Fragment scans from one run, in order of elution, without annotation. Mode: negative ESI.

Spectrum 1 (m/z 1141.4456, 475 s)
"M/Z","RA [%]"
"368.1168","86"
"511.2008","86"
"611.0827","86"
"833.2662","86"
"836.2546","86"
"857.6476","86"
"917.2493","86"
"951.1331","86"
"954.7206","86"
"958.2584","86"
"959.2636","86"
"961.1927","86"
"961.3234","86"
"961.5674","86"
"962.2169","86"
"970.2983","86"
"979.3367","86"
"1037.2926","86"
"1040.1370","86"
"1059.3373","100"
"1059.4653","100"
"1101.3125","100"

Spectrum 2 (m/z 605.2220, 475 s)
"M/Z","RA [%]"
"119.0343","7"
"161.0421","7"
"179.0515","29"
"221.0624","11"
"281.0854","11"
"323.0906","7"
"341.1105","7"
"365.1059","7"
"383.1093","7"
"545.1696","100"
"587.1979","7"

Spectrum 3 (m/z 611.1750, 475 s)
"M/Z","RA [%]"
"128.0342","5"
"254.0743","5"
"272.0808","23"
"288.0573","5"
"304.0656","8"
"306.0758","100"
"338.0547","19"

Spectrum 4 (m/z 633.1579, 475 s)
"M/Z","RA [%]"
"95.9731","43"
"115.0074","50"
"167.0481","43"
"179.0421","43"
"191.0339","43"
"193.0690","43"
"203.0498","43"
"207.0139","43"
"221.0771","43"
"232.0930","50"
"233.0982","43"
"272.0785","50"
"294.0751","50"
"304.0631","100"
"306.0832","100"
"326.0477","100"
"328.0478","50"
"338.0444","50"
"504.0862","50"
"570.3651","100"
"611.1556","100"
"615.1086","50"

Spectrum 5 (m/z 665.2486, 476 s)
"M/Z","RA [%]"
"101.0229","30"
"119.0343","5"
"143.0359","9"
"161.0439","50"
"179.0533","100"
"221.0666","11"
"251.0771","11"
"281.0878","12"
"323.0982","7"
"341.1027","58"
"383.1231","21"
"425.1201","11"
"503.1622","10"
"545.1729","34"

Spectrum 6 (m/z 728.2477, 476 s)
"M/Z","RA [%]"
"61.9898","100"
"161.0492","9"
"179.0552","8"
"341.1053","29"
"383.1121","4"
"425.1259","7"
"503.1559","21"
"545.1761","8"
"587.1809","8"
"665.2044","5"

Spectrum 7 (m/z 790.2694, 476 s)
"M/Z","RA [%]"
"61.9876","11"
"79.9585","5"
"94.9776","5"
"106.9798","5"
"122.9746","11"
"124.0021","96"
"141.0061","5"
"179.0590","5"
"323.0957","5"
"341.0897","5"
"425.1346","5"
"443.1413","5"
"503.1716","11"
"545.1893","5"
"546.1609","11"
"587.1945","5"
"605.1602","5"
"728.2134","100"
"728.4106","5"
"730.2702","5"
"750.1436","5"
"772.2078","5"

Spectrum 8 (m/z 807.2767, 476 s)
"M/Z","RA [%]"
"124.0099","7"
"225.0375","7"
"243.0481","13"
"261.0544","13"
"273.0645","13"
"303.0764","7"
"333.0684","7"
"341.0897","13"
"423.1058","20"
"465.1211","26"
"503.1685","13"
"507.1355","13"
"525.1447","26"
"545.1663","13"
"567.1511","40"
"585.1497","20"
"627.1672","100"
"665.2189","13"
"687.1954","43"
"747.2251","13"
"790.2127","26"
"807.2667","13"

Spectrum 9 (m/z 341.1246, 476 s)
"M/Z","RA [%]"
"57.0365","86"
"61.0211","86"
"61.9876","86"
"75.0111","86"
"83.0489","100"
"89.0272","86"
"95.0351","86"
"96.9558","86"
"99.9284","86"
"116.0800","86"
"119.0420","86"
"123.0603","86"
"124.0413","86"
"127.0439","100"
"132.0243","86"
"156.0839","86"
"179.0552","86"
"179.9759","86"
"200.1268","86"
"213.1570","100"
"257.1524","100"
"281.2457","100"

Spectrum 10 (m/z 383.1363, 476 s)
"M/Z","RA [%]"
"59.0147","100"
"61.9865","86"
"72.0158","86"
"115.0165","86"
"119.0374","86"
"124.0162","86"
"140.0699","86"
"142.9754","86"
"174.9849","86"
"192.0433","86"
"199.0726","86"
"200.0513","86"
"201.0383","86"
"203.0298","86"
"218.9967","86"
"227.1019","86"
"236.1354","86"
"241.0127","86"
"245.0613","86"
"263.0860","86"
"299.0799","86"
"303.1474","86"

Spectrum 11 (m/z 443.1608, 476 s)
"M/Z","RA [%]"
"59.0169","100"
"85.0303","43"
"87.0127","43"
"91.0648","43"
"113.0252","100"
"119.0374","43"
"157.0105","43"
"158.9978","43"
"161.0564","43"
"184.0750","43"
"185.0391","43"
"200.0592","50"
"203.0779","43"
"216.9758","50"
"218.0058","43"
"230.1127","43"
"239.1379","43"
"257.1479","100"
"263.0814","43"
"280.0168","43"
"365.2321","50"
"383.1176","50"

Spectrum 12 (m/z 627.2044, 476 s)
"M/Z","RA [%]"
"59.0147","100"
"61.9887","67"
"101.0271","29"
"144.0259","29"
"157.0176","33"
"170.0457","29"
"172.9996","33"
"174.9440","29"
"179.0627","33"
"185.0487","29"
"194.0212","29"
"236.0663","29"
"243.0634","29"
"259.0443","29"
"267.0395","29"
"280.2120","29"
"281.0972","29"
"447.1172","33"
"484.9585","33"
"507.1197","67"
"545.1597","100"
"567.1544","67"

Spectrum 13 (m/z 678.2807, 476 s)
"M/Z","RA [%]"
"81.0466","86"
"150.0408","86"
"156.0260","86"
"161.0403","86"
"179.0421","86"
"181.0654","86"
"227.0214","86"
"267.0280","86"
"307.8856","86"
"310.1930","86"
"311.1615","86"
"348.9939","86"
"355.1323","86"
"367.0930","86"
"372.1615","86"
"384.1471","86"
"397.1315","86"
"446.0927","86"
"459.9831","86"
"498.5484","86"
"627.3608","100"
"660.1940","100"

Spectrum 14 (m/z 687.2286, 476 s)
"M/Z","RA [%]"
"59.0115","21"
"96.9655","21"
"141.0228","21"
"179.0627","21"
"212.0751","21"
"216.9903","21"
"231.0452","21"
"243.0503","21"
"266.0186","21"
"273.0576","21"
"289.0552","21"
"300.0406","21"
"341.0949","21"
"363.0814","25"
"369.1664","21"
"412.1756","21"
"445.0989","21"
"469.9891","21"
"545.1433","50"
"567.1611","100"
"569.0737","25"
"627.1566","25"

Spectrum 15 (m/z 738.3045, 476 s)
"M/Z","RA [%]"
"141.0028","25"
"142.0443","21"
"161.0439","21"
"163.0474","21"
"237.0606","21"
"333.0863","21"
"355.0820","21"
"365.1032","21"
"383.1204","21"
"457.1513","25"
"498.1281","21"
"507.0438","21"
"517.1437","21"
"545.1926","25"
"553.1126","21"
"555.1107","21"
"556.7110","21"
"567.1377","50"
"627.1636","25"
"636.6841","50"
"678.2543","100"
"687.2838","25"

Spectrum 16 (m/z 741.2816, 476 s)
"M/Z","RA [%]"
"61.9898","100"
"153.0752","43"
"156.9982","43"
"193.0339","43"
"213.0544","43"
"265.0659","43"
"289.0528","43"
"305.1521","43"
"320.0817","43"
"340.0627","43"
"341.1105","50"
"406.1890","43"
"436.1051","43"
"449.3129","43"
"465.2302","43"
"466.9140","43"
"477.9866","43"
"493.4470","43"
"534.1680","43"
"543.9791","43"
"544.1988","43"
"678.2433","100"

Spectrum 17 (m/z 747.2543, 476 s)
"M/Z","RA [%]"
"80.9164","25"
"155.0305","25"
"161.0350","25"
"179.0552","50"
"183.0259","25"
"225.0523","25"
"243.0372","25"
"261.0590","50"
"303.0886","25"
"341.1079","50"
"363.0948","25"
"405.0993","75"
"423.1087","25"
"447.1054","25"
"465.1211","50"
"503.1433","25"
"525.1414","50"
"545.1597","50"
"567.1511","100"
"583.1119","25"
"627.1953","50"
"688.1867","50"

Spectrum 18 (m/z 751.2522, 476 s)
"M/Z","RA [%]"
"143.0342","86"
"179.0552","86"
"216.9986","86"
"232.9631","86"
"309.2062","86"
"310.1905","86"
"313.0533","86"
"321.0932","86"
"324.2005","86"
"328.1344","86"
"329.0056","86"
"349.1015","86"
"361.0785","86"
"375.1333","86"
"417.1664","86"
"567.1444","100"
"569.1642","100"
"627.1848","100"
"631.1468","100"
"707.2138","100"
"733.2354","100"
"747.1406","100"

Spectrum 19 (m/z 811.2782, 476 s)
"M/Z","RA [%]"
"72.9995","100"
"101.0243","86"
"113.0327","86"
"131.0411","86"
"145.0192","100"
"179.0590","86"
"214.0998","86"
"232.9223","86"
"282.0310","86"
"289.1030","86"
"311.1565","86"
"341.1235","86"
"351.1420","86"
"487.1520","86"
"499.0883","86"
"503.1527","86"
"504.2692","86"
"545.1630","86"
"545.4354","86"
"690.9581","100"
"691.1354","100"
"751.0946","100"

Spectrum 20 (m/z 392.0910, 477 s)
"M/Z","RA [%]"
"41.0155","43"
"59.0136","50"
"61.9921","50"
"71.0164","43"
"88.9159","43"
"96.9710","100"
"110.0260","43"
"112.0428","43"
"120.0099","43"
"130.0456","43"
"135.0333","43"
"145.0616","43"
"150.9752","43"
"152.0650","43"
"165.0995","43"
"167.0463","43"
"181.9818","43"
"196.1016","43"
"197.0572","43"
"200.0433","43"
"329.1713","50"
"356.2216","50"

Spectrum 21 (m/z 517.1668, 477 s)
"M/Z","RA [%]"
"59.0201","33"
"61.9887","100"
"63.9918","33"
"71.0140","67"
"78.9626","29"
"119.0328","67"
"173.0051","29"
"175.0202","33"
"179.0421","33"
"184.9798","33"
"192.0063","29"
"211.1408","29"
"217.0089","29"
"225.1113","29"
"235.0052","29"
"236.0188","29"
"257.1479","29"
"293.0710","33"
"337.0787","100"
"352.9535","67"
"454.3283","67"
"473.1262","33"

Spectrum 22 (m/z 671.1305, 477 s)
"M/Z","RA [%]"
"71.0128","17"
"101.0229","20"
"115.0029","40"
"131.0379","17"
"154.0539","17"
"154.9990","17"
"173.0051","20"
"175.0295","60"
"193.0378","20"
"217.0048","17"
"218.0452","17"
"254.0923","17"
"275.0490","17"
"291.0297","20"
"299.1260","17"
"312.1712","17"
"318.0609","17"
"351.0577","100"
"495.0653","20"
"525.0190","20"
"527.0851","80"
"545.1237","17"

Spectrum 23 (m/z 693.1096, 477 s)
"M/Z","RA [%]"
"127.0455","86"
"191.0533","86"
"196.0760","86"
"242.0763","86"
"243.0174","86"
"251.0727","86"
"289.9590","86"
"313.0632","86"
"337.0246","86"
"351.0656","86"
"368.0899","86"
"407.1213","86"
"485.2061","86"
"494.8496","86"
"499.4745","86"
"513.1217","86"
"516.9072","86"
"527.0722","86"
"547.0513","100"
"633.1431","100"
"649.2413","100"
"671.0709","100"

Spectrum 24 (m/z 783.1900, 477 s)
"M/Z","RA [%]"
"95.9731","43"
"115.0059","43"
"116.9279","50"
"201.0643","43"
"240.9909","43"
"242.0086","43"
"247.0165","43"
"248.8841","43"
"307.0527","43"
"367.0526","43"
"377.1501","43"
"473.1567","43"
"497.1625","43"
"545.1827","43"
"603.1119","43"
"605.0634","43"
"631.1857","43"
"640.1816","43"
"646.1905","43"
"720.9807","50"
"753.1797","50"
"783.2006","100"

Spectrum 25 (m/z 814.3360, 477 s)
"M/Z","RA [%]"
"68.9999","29"
"114.0194","29"
"175.0295","29"
"183.0107","29"
"186.0728","29"
"193.0339","29"
"194.0133","29"
"203.0639","29"
"242.0435","29"
"259.2411","29"
"261.1544","29"
"329.0846","29"
"353.1409","29"
"471.9897","29"
"480.0165","33"
"540.1380","29"
"545.1729","29"
"633.9531","29"
"638.1565","33"
"642.0533","29"
"720.7505","100"
"783.5113","33"

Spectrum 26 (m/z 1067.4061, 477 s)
"M/Z","RA [%]"
"87.0087","86"
"96.9586","86"
"170.0512","86"
"329.1356","86"
"333.9101","86"
"401.0788","86"
"447.1707","86"
"628.1177","86"
"671.3075","86"
"717.1821","86"
"731.9346","86"
"754.1750","86"
"759.2081","86"
"771.0056","86"
"774.7443","86"
"803.1873","86"
"805.7742","86"
"814.2933","100"
"893.2928","86"
"939.3983","86"
"947.1370","86"
"976.7526","100"

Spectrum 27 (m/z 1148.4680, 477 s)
"M/Z","RA [%]"
"72.9935","17"
"304.0068","17"
"538.1019","17"
"630.6879","17"
"785.2430","17"
"794.2512","17"
"846.3061","17"
"859.1958","17"
"892.6293","17"
"907.1224","17"
"936.7986","17"
"976.2651","17"
"986.1211","17"
"987.0569","17"
"988.3333","17"
"998.0766","17"
"1011.2703","17"
"1011.7083","17"
"1021.2695","17"
"1067.2832","20"
"1067.4164","20"
"1148.4569","100"

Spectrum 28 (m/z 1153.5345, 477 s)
"M/Z","RA [%]"
"96.9600","86"
"743.2469","86"
"810.1002","86"
"813.1949","86"
"842.1249","86"
"848.3432","86"
"892.1549","86"
"897.3674","86"
"908.2190","86"
"1034.4071","100"
"1063.6136","86"
"1071.3961","86"
"1073.3612","86"
"1077.7073","86"
"1079.2994","86"
"1081.4612","86"
"1091.4200","86"
"1093.3104","100"
"1093.5846","86"
"1109.3954","100"
"1144.2412","100"
"1148.3235","100"

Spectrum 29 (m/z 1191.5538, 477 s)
"M/Z","RA [%]"
"72.9959","86"
"141.0195","86"
"144.0647","86"
"359.2836","86"
"605.1810","86"
"663.8459","86"
"664.6826","86"
"673.1876","86"
"677.0728","86"
"763.1978","86"
"790.3036","86"
"811.2245","86"
"828.5147","86"
"858.1705","86"
"936.2395","86"
"1081.4104","86"
"1081.7200","86"
"1100.2123","86"
"1151.8932","100"
"1153.3579","100"
"1153.4772","100"
"1169.3868","100"

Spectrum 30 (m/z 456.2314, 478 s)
"M/Z","RA [%]"
"71.0151","100"
"78.9600","86"
"96.9723","86"
"100.0055","86"
"113.0176","86"
"124.0098","86"
"129.0218","86"
"152.0699","86"
"172.1003","86"
"183.0846","86"
"193.0922","86"
"202.0375","86"
"228.1192","86"
"229.1178","86"
"237.1987","86"
"238.0002","86"
"282.0424","86"
"312.1931","86"
"335.8718","86"
"339.1532","100"
"353.2011","86"
"438.2670","100"

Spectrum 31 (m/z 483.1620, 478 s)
"M/Z","RA [%]"
"71.0103","43"
"83.0437","50"
"85.0288","43"
"87.0125","43"
"101.0256","43"
"113.0310","43"
"122.9853","43"
"129.0234","43"
"138.9708","43"
"145.0935","43"
"154.9988","50"
"175.0218","100"
"193.0121","50"
"236.9953","50"
"240.1165","50"
"241.1192","50"
"243.0171","50"
"351.0519","50"
"425.1281","50"
"456.3217","50"
"465.2598","50"
"466.2667","50"

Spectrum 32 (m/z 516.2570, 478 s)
"M/Z","RA [%]"
"45.9937","8"
"61.9875","100"
"62.9840","17"
"63.9895","8"
"71.0151","34"
"89.0191","7"
"108.0492","7"
"113.0280","7"
"116.9262","7"
"120.0143","7"
"132.0305","7"
"143.0323","7"
"161.0454","7"
"170.0765","7"
"174.9641","7"
"179.0474","7"
"184.9776","7"
"193.0805","7"
"214.0850","8"
"217.0334","7"
"454.3365","8"
"483.3282","25"

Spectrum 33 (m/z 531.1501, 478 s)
"M/Z","RA [%]"
"41.9977","29"
"61.9875","100"
"78.9188","100"
"111.0216","29"
"118.0472","29"
"175.0720","29"
"180.0661","29"
"193.0316","29"
"199.0108","29"
"200.1304","29"
"211.1058","29"
"214.0871","29"
"233.0228","29"
"237.0472","29"
"284.9931","33"
"288.9687","29"
"291.0628","29"
"295.0104","29"
"329.0611","29"
"468.2899","67"
"471.3023","33"
"531.1476","33"

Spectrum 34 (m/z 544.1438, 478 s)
"M/Z","RA [%]"
"45.0003","43"
"61.9875","100"
"85.0275","43"
"87.0099","43"
"100.0378","43"
"101.0213","43"
"110.0214","43"
"157.0032","50"
"172.9882","50"
"175.0255","100"
"192.0508","50"
"193.0355","100"
"309.0476","100"
"351.0677","50"
"352.0479","50"
"369.0659","100"
"386.2260","50"
"411.0829","50"
"467.0560","50"
"481.1741","50"
"481.3097","100"
"485.0784","100"

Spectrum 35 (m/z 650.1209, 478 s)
"M/Z","RA [%]"
"72.9861","43"
"79.9534","43"
"87.0138","43"
"115.0042","43"
"138.0231","43"
"151.0717","43"
"175.0329","100"
"182.0118","100"
"193.0394","50"
"211.0486","43"
"220.0353","43"
"235.0415","43"
"251.0834","43"
"328.0269","43"
"345.0352","43"
"382.1439","43"
"392.1421","43"
"433.0606","43"
"446.9383","43"
"449.0531","43"
"467.0469","50"
"632.0746","100"

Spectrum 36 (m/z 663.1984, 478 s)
"M/Z","RA [%]"
"92.0233","43"
"101.0213","43"
"124.0035","43"
"129.0154","43"
"141.0143","50"
"142.0491","43"
"143.0542","43"
"175.0348","43"
"184.0366","43"
"210.9711","43"
"240.0708","43"
"241.0909","43"
"249.0567","43"
"305.2032","43"
"310.1405","43"
"311.1362","43"
"314.0805","43"
"341.1048","50"
"383.1170","50"
"481.0909","50"
"517.1493","50"
"650.0748","100"

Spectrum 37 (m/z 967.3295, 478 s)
"M/Z","RA [%]"
"61.9897","86"
"364.1232","86"
"398.0023","86"
"558.9704","86"
"589.1465","86"
"603.1593","86"
"663.1390","100"
"663.7725","86"
"695.2560","86"
"722.2252","86"
"725.1475","86"
"755.2587","86"
"789.2360","86"
"815.4473","86"
"816.1136","86"
"817.6038","86"
"829.0838","86"
"841.2470","86"
"847.1635","100"
"861.7626","86"
"877.2897","100"
"941.2067","100"

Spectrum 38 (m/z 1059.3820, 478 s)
"M/Z","RA [%]"
"238.2778","43"
"259.0100","43"
"639.1215","43"
"661.1718","43"
"666.2259","43"
"727.0826","43"
"729.2023","43"
"759.3425","43"
"789.2518","43"
"799.8082","43"
"817.1618","43"
"830.2212","43"
"837.2045","43"
"843.3352","43"
"861.0120","43"
"865.3182","43"
"871.2896","43"
"967.2742","100"
"999.0786","50"
"1019.7504","50"
"1050.7905","50"
"1056.0129","50"

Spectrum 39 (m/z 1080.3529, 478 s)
"M/Z","RA [%]"
"61.9920","21"
"219.0462","21"
"251.0211","21"
"310.1356","21"
"364.0991","21"
"465.1143","21"
"545.1622","21"
"548.8203","21"
"622.1927","21"
"647.1115","21"
"739.1558","21"
"762.0479","21"
"790.2825","25"
"798.3265","21"
"854.3406","21"
"855.2034","21"
"895.3759","21"
"1000.3183","25"
"1040.2849","25"
"1040.7699","25"
"1059.3127","100"
"1076.9030","25"

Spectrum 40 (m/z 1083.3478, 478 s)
"M/Z","RA [%]"
"123.9988","43"
"141.0176","43"
"182.7843","43"
"323.0270","43"
"364.1313","100"
"401.0922","43"
"464.0844","43"
"613.2444","43"
"624.9123","43"
"670.9752","43"
"674.2626","100"
"679.2820","43"
"711.0222","43"
"749.2651","43"
"776.2341","43"
"825.8175","43"
"859.3057","50"
"900.3067","43"
"907.2395","43"
"1023.2987","50"
"1080.2952","100"
"1080.4153","50"

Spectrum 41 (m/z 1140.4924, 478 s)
"M/Z","RA [%]"
"141.1745","86"
"183.0732","86"
"432.1282","86"
"514.2229","86"
"620.4658","86"
"715.1238","86"
"842.0175","86"
"850.2954","86"
"872.3185","86"
"909.8488","86"
"959.2229","86"
"1003.0091","86"
"1012.3012","86"
"1021.3801","86"
"1027.9973","86"
"1036.4177","86"
"1041.6859","86"
"1045.2312","86"
"1071.5509","86"
"1072.1305","86"
"1083.3505","100"
"1122.4113","100"

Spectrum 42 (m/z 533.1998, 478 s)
"M/Z","RA [%]"
"42.0005","17"
"61.9897","80"
"80.9201","100"
"83.0142","17"
"99.0046","17"
"128.0420","20"
"141.0126","17"
"146.0447","17"
"158.0191","17"
"169.8750","17"
"175.0162","20"
"179.0587","17"
"185.0560","17"
"191.0181","17"
"224.1442","17"
"239.0680","40"
"257.0799","20"
"386.1266","20"
"404.1347","60"
"470.2961","40"
"489.1725","20"
"515.1761","20"

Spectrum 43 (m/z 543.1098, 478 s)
"M/Z","RA [%]"
"72.9885","43"
"76.9697","43"
"87.0073","43"
"89.0218","43"
"103.0384","43"
"111.0127","43"
"113.0221","43"
"125.0259","43"
"129.0266","50"
"131.0361","50"
"157.0120","43"
"172.0506","43"
"173.0049","50"
"175.0236","100"
"187.0572","43"
"272.0247","50"
"342.0008","50"
"349.0117","50"
"351.0519","50"
"367.0466","50"
"369.0659","50"
"378.9693","50"

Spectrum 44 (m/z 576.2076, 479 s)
"M/Z","RA [%]"
"45.9956","43"
"61.9886","43"
"79.9559","50"
"99.0102","43"
"115.0042","43"
"118.0488","43"
"122.9775","43"
"124.0004","100"
"129.0170","43"
"141.0143","43"
"156.0257","43"
"184.0366","43"
"188.0580","43"
"214.0398","43"
"228.1319","43"
"256.0804","43"
"283.0463","43"
"285.0049","50"
"292.0922","43"
"513.2864","100"
"543.2116","50"
"558.1633","50"

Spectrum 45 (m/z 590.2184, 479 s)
"M/Z","RA [%]"
"61.9875","100"
"71.0139","86"
"100.0406","86"
"114.0118","86"
"146.0175","86"
"151.0561","86"
"157.0120","86"
"175.0683","100"
"190.0869","86"
"201.0898","86"
"205.0751","86"
"206.0865","86"
"256.2311","86"
"257.0821","86"
"259.2181","86"
"269.0522","86"
"303.0735","86"
"322.0023","86"
"328.1058","86"
"353.0031","86"
"355.0125","86"
"572.1813","100"

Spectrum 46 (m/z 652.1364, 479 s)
"M/Z","RA [%]"
"114.9997","6"
"124.0066","21"
"129.9365","6"
"131.0361","6"
"141.0226","6"
"166.0178","7"
"169.0573","6"
"175.0218","7"
"193.0316","7"
"199.0108","6"
"208.0359","7"
"220.0186","6"
"253.0289","6"
"282.0258","100"
"351.0651","14"
"353.0532","7"
"369.0740","14"
"453.0793","29"
"485.0722","14"
"509.0734","7"
"527.0907","46"
"634.0759","7"

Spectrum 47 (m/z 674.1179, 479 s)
"M/Z","RA [%]"
"72.9921","43"
"170.9408","43"
"175.0218","43"
"267.9838","43"
"283.0345","43"
"304.0063","100"
"309.0575","43"
"311.3519","43"
"337.1556","43"
"347.9178","43"
"368.9850","43"
"376.0205","43"
"435.2332","43"
"466.0118","43"
"475.0623","100"
"487.0861","43"
"491.0547","43"
"507.0303","50"
"527.0972","50"
"549.0770","50"
"600.0743","50"
"652.0398","50"

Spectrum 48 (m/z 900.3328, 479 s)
"M/Z","RA [%]"
"163.0544","86"
"182.0763","86"
"185.0464","86"
"203.0735","86"
"304.0577","86"
"373.0235","86"
"389.1479","86"
"409.2586","86"
"448.2256","86"
"500.1712","86"
"502.4870","86"
"504.1674","86"
"548.0797","86"
"572.0604","86"
"576.1717","86"
"638.2336","86"
"778.6125","86"
"779.9738","86"
"804.9792","86"
"822.2313","86"
"826.3143","86"
"840.2365","100"

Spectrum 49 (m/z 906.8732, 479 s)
"M/Z","RA [%]"
"160.0554","86"
"303.0612","86"
"334.0483","86"
"353.0981","86"
"377.1523","86"
"423.1196","86"
"479.1909","86"
"552.1404","86"
"567.1268","86"
"645.8251","86"
"656.1010","86"
"684.2356","100"
"687.2127","86"
"691.6332","86"
"725.1475","86"
"751.1666","86"
"754.3436","86"
"773.1129","86"
"779.6010","86"
"820.0930","100"
"877.2772","100"
"900.2983","100"

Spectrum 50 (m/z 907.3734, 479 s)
"M/Z","RA [%]"
"126.0352","86"
"141.0226","86"
"157.0155","86"
"186.0840","86"
"193.0277","86"
"216.0594","86"
"229.0179","86"
"255.0223","86"
"262.3066","86"
"290.1046","86"
"350.0784","86"
"469.1661","86"
"534.0859","86"
"570.0656","86"
"574.2101","86"
"577.1436","86"
"637.1370","86"
"684.7504","100"
"809.1911","86"
"818.1985","86"
"819.3124","86"
"854.5789","100"

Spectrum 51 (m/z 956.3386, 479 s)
"M/Z","RA [%]"
"61.9886","43"
"276.1053","43"
"365.1241","43"
"504.3379","43"
"540.4344","43"
"544.2143","43"
"545.1818","43"
"560.4333","43"
"605.0417","43"
"614.1147","43"
"616.9528","43"
"623.6307","43"
"649.1794","43"
"814.1276","43"
"818.2146","43"
"826.6699","43"
"830.0593","43"
"835.0548","43"
"836.3304","43"
"878.0891","50"
"896.2675","100"
"907.2310","100"

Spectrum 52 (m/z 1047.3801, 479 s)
"M/Z","RA [%]"
"85.0236","17"
"485.1341","40"
"605.1731","40"
"665.1998","80"
"693.1826","20"
"707.2052","20"
"749.1651","20"
"767.2356","60"
"827.2761","100"
"855.2939","20"
"920.5621","17"
"921.3340","17"
"927.2513","17"
"928.2401","17"
"932.9000","17"
"933.5139","17"
"935.2235","17"
"956.2612","20"
"956.4090","20"
"959.3317","20"
"987.3246","40"
"1003.3296","20"

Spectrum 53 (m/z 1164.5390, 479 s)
"M/Z","RA [%]"
"154.0519","43"
"370.2304","43"
"619.1433","43"
"827.2437","43"
"855.2487","50"
"889.3140","43"
"899.5015","43"
"900.2477","43"
"984.3463","43"
"987.3158","43"
"992.6704","43"
"1002.3683","43"
"1026.9478","43"
"1032.2732","43"
"1035.4045","43"
"1037.9066","43"
"1038.3232","43"
"1042.9745","43"
"1047.3495","50"
"1120.4865","100"
"1124.3188","50"
"1164.5555","50"

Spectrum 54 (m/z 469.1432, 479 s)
"M/Z","RA [%]"
"61.9876","100"
"87.9999","43"
"97.0651","43"
"107.0525","43"
"111.0232","100"
"116.0739","50"
"124.0537","43"
"125.0308","43"
"128.0326","43"
"141.0178","50"
"142.0711","43"
"179.0176","50"
"187.0267","50"
"188.0544","43"
"189.0230","43"
"208.0666","43"
"210.9979","50"
"221.1084","43"
"225.1640","43"
"391.2332","50"
"425.2794","50"
"451.2392","50"

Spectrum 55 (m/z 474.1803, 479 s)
"M/Z","RA [%]"
"42.0005","43"
"61.9943","43"
"78.9639","43"
"96.9599","43"
"115.0029","43"
"116.0315","43"
"119.0327","43"
"141.0178","43"
"157.0034","43"
"163.9926","43"
"181.9438","43"
"200.0492","43"
"210.9897","50"
"216.0886","43"
"221.0645","43"
"223.0602","43"
"389.1457","50"
"404.1494","100"
"411.2944","50"
"430.1562","100"
"438.2205","50"
"469.2946","50"

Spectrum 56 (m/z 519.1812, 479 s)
"M/Z","RA [%]"
"61.9865","50"
"66.0119","21"
"78.9139","25"
"80.9164","21"
"112.0175","21"
"114.9984","25"
"119.0281","25"
"128.0294","21"
"152.9952","21"
"171.0440","21"
"187.0921","21"
"193.0338","21"
"199.0249","21"
"209.9357","21"
"224.0688","25"
"257.0645","25"
"299.0069","25"
"386.1105","25"
"404.0759","25"
"456.3163","100"
"483.3134","50"
"501.1340","25"

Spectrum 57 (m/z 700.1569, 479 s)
"M/Z","RA [%]"
"109.0347","86"
"116.0239","86"
"119.0343","86"
"128.0422","86"
"131.0331","86"
"154.0644","86"
"175.0257","100"
"177.0226","86"
"199.0210","86"
"224.0582","86"
"259.0511","86"
"293.1768","86"
"297.0491","86"
"309.9776","86"
"318.0959","86"
"333.0349","100"
"351.0366","100"
"452.2458","100"
"483.2886","100"
"558.0778","86"
"569.9254","86"
"625.0748","100"

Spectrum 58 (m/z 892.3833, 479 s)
"M/Z","RA [%]"
"173.0051","86"
"185.0390","86"
"191.0242","86"
"319.0591","86"
"351.0629","100"
"398.1290","86"
"406.1889","86"
"492.0306","86"
"498.5640","86"
"509.0550","100"
"559.1440","86"
"623.0807","86"
"639.3461","86"
"654.1021","86"
"656.2711","86"
"668.2087","86"
"670.1973","86"
"700.0527","100"
"833.2457","100"
"848.3921","100"
"870.5027","100"
"889.5416","100"

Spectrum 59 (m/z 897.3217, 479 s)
"M/Z","RA [%]"
"94.0294","43"
"132.0323","43"
"230.0103","43"
"282.1443","43"
"380.0759","43"
"471.1718","43"
"529.0322","43"
"560.1413","43"
"590.9394","43"
"673.1984","43"
"701.2319","43"
"717.2045","43"
"721.2408","43"
"733.0183","43"
"759.2854","43"
"763.2286","43"
"776.2743","50"
"777.1320","50"
"777.2652","50"
"833.2701","50"
"853.3193","100"
"892.3100","50"

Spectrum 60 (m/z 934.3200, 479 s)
"M/Z","RA [%]"
"129.0220","86"
"166.0144","100"
"173.0069","86"
"220.0272","86"
"250.0494","86"
"257.1568","86"
"307.0255","86"
"405.1246","86"
"455.1223","86"
"501.4298","86"
"514.8229","86"
"569.1440","86"
"580.1157","86"
"631.2419","86"
"686.0574","86"
"691.1426","86"
"751.2485","86"
"751.5952","86"
"753.2527","86"
"815.1074","100"
"897.2577","100"
"927.7576","100"

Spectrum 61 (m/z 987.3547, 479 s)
"M/Z","RA [%]"
"96.9752","21"
"269.0734","21"
"341.1078","25"
"378.0129","21"
"383.1258","21"
"421.0789","21"
"485.1657","50"
"503.1337","25"
"575.1845","25"
"605.1946","50"
"665.2079","75"
"693.2020","25"
"707.2061","25"
"749.2392","25"
"767.1432","25"
"767.2599","25"
"795.1860","25"
"827.2610","100"
"855.2169","25"
"899.4774","21"
"934.2881","75"
"978.7605","25"

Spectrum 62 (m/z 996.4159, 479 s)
"M/Z","RA [%]"
"315.0430","86"
"325.2843","86"
"338.2019","86"
"338.9156","86"
"379.1203","86"
"381.1012","86"
"406.1266","86"
"433.1401","86"
"455.1223","86"
"480.0287","86"
"533.1063","86"
"585.1462","86"
"601.2117","86"
"605.1635","100"
"665.2188","100"
"827.2246","100"
"907.2111","100"
"915.2328","100"
"936.2264","100"
"956.2408","100"
"978.3033","100"
"987.2376","100"

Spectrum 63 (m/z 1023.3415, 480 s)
"M/Z","RA [%]"
"59.0136","86"
"96.9710","86"
"112.9819","86"
"122.9839","86"
"225.0058","86"
"297.0999","86"
"451.0810","86"
"527.0172","86"
"565.5858","86"
"569.1038","86"
"675.2162","86"
"676.2902","86"
"691.1833","86"
"708.1370","86"
"775.1940","86"
"777.2652","86"
"779.1038","86"
"827.2570","100"
"983.2545","100"
"983.8186","100"
"1001.3377","100"
"1005.1969","100"

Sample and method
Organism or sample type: Haliotis discus hannai
Acquired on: ABI Sciex 5600 TripleTOF
Preparation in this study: Hepatopancreas of three pooled abalones ground in liquid nitrogen, extracted with methanol:acetonitrile:water 2:2:1, dried and reconstituted; HILIC UHPLC (BEH Amide) on TripleTOF 6600, positive and negative mode.
Method: negative ion mode, HILIC
Treatment: 31 °C acute heat for 3 hours
Acclimation: 30 °C for 62 days
Material: hepatopancreas
Sample: heat exposure: group H exposure to 31°C for 3hours
Data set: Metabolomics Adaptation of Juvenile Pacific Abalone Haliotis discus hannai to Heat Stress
